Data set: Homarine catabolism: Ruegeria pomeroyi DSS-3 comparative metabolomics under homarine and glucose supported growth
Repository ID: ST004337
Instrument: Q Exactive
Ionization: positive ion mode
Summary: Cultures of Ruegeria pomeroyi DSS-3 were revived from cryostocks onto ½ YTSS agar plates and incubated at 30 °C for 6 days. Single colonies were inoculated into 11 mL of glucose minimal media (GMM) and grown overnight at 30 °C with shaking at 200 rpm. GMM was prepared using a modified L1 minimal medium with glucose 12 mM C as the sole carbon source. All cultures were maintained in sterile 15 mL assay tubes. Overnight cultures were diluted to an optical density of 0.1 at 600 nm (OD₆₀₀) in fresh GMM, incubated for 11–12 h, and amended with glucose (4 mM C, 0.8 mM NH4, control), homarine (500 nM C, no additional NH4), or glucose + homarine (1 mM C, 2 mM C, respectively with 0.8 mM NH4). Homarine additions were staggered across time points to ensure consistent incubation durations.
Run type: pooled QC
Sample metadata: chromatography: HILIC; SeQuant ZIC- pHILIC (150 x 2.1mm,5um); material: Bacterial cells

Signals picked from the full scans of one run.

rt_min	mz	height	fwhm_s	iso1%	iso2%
7.47	478.8647	2.3e4	73	-	-
7.49	128.9536	7.5e4	94	-	-
7.49	235.0805	5.7e4	72	-	-
7.49	158.0749	4.4e4	12	-	-
7.49	116.0453	3.4e4	19	-	-
7.49	128.0707	2.3e4	47	-	-
7.49	294.1182	2.3e4	24	-	-
7.49	136.0870	2.1e4	21	-	-
7.51	179.1624	2.9e4	22	-	-
7.51	216.0958	1.7e4	8	-	-
7.51	182.1176	1.5e4	12	-	-
7.51	552.8706	1.4e4	8	-	-
7.52	142.0799	3.3e4	13	-	-
7.52	134.0965	2.3e4	54	-	-
7.52	245.0955	2.2e4	10	-	-
7.52	97.0653	2.1e4	33	-	-
7.52	111.0807	1.9e4	10	-	-
7.52	420.3315	1.9e4	10	-	-
7.52	202.2167	1.7e4	18	-	-
7.52	148.0969	1.6e4	8	-	-
7.52	95.0189	1.5e4	4	-	-
7.52	165.1468	1.4e4	17	-	-
7.54	164.1363	2.2e4	47	-	-
7.55	138.0913	9.0e4	71	-	-
7.55	105.0427	4.6e4	7	-	-
7.57	162.0088	3.2e4	19	-	-
7.57	537.1654	2.5e4	16	-	-
7.57	128.1071	2.4e4	53	-	-
7.58	278.9030	5.6e4	14	-	-
7.58	142.1169	2.5e4	32	-	-
7.58	179.1258	2.1e4	36	-	-
7.58	89.0603	1.7e4	5	-	-
7.60	60.0582	1.1e5	27	-	-
7.60	105.0694	2.5e4	12	-	-
7.60	332.1621	2.3e4	61	-	-
7.60	181.1397	2.1e4	4	-	-
7.60	101.0794	1.9e4	7	-	-
7.62	191.1106	1.0e5	77	-	-
7.62	316.1882	9.5e4	167	-	-
7.62	125.1074	6.3e4	56	-	-
7.62	176.1394	5.6e4	15	-	-
7.62	239.0645	4.9e4	14	-	-
7.62	182.0480	3.8e4	57	-	-
7.62	115.0950	2.2e4	49	-	-
7.62	60.0815	2.2e4	11	-	-
7.62	180.3800	2.1e4	18	-	-
7.62	65.0267	2.1e4	15	-	-
7.63	119.9917	5.9e4	14	-	-
7.63	154.0443	3.0e4	39	-	-
7.63	112.0760	2.8e4	127	-	-
7.63	266.0999	2.8e4	19	-	-
7.63	115.9479	2.7e4	13	-	-
7.63	316.2846	2.4e4	32	-	-
7.63	104.9684	2.3e4	13	-	-
7.65	165.9881	5.1e4	11	-	-
7.65	87.0639	2.5e4	19	-	-
7.65	153.0909	2.4e4	12	-	-
7.65	151.0866	2.3e4	29	-	-
7.65	210.0585	2.2e4	7	-	-
7.65	155.1178	2.1e4	26	-	-
7.65	256.2271	1.6e4	11	-	-
7.66	188.0318	4.4e4	14	-	-
7.66	423.1827	2.4e4	18	-	-
7.66	226.7837	2.3e4	43	-	-
7.66	268.1038	2.1e4	11	-	-
7.66	103.9560	1.7e4	5	-	-
7.68	136.9943	3.1e4	7	-	-
7.68	117.0662	2.7e4	9	-	-
7.68	198.1279	2.6e4	49	-	-
7.68	105.0678	2.4e4	55	-	-
7.70	189.1231	3.1e4	14	-	-
7.70	100.9372	2.8e4	16	-	-
7.70	262.1242	2.2e4	16	-	-
7.70	154.0975	1.8e4	11	-	-
7.71	335.9850	6.1e4	12	-	-
7.71	439.8910	2.7e4	11	-	-
7.71	397.2693	2.5e4	23	-	-
7.71	174.1124	2.3e4	17	-	-
7.71	124.0756	2.2e4	26	-	-
7.71	60.0674	2.2e4	68	-	-
7.71	150.0913	2.2e4	8	-	-
7.71	306.1813	2.1e4	9	-	-
7.71	115.0869	2.0e4	7	-	-
7.71	278.2111	2.0e4	26	-	-
7.71	168.1230	1.6e4	45	-	-
7.73	60.0582	1.3e5	32	-	-
7.73	113.1076	7.7e4	21	-	-
7.73	167.9218	3.6e4	38	-	-
7.73	342.2019	3.2e4	18	-	-
7.73	122.5472	2.7e4	16	-	-
7.73	198.1124	2.4e4	13	-	-
7.73	100.0874	1.8e4	12	-	-
7.73	123.9535	1.4e4	8	-	-
7.74	127.0616	2.7e4	26	-	-
7.74	257.1495	2.5e4	20	-	-
7.76	193.1586	2.8e4	15	-	-
7.76	193.1335	2.6e4	29	-	-
7.76	165.1468	1.8e4	52	-	-
7.78	62.0730	5.3e4	12	-	-
7.78	165.9238	4.4e4	12	-	-
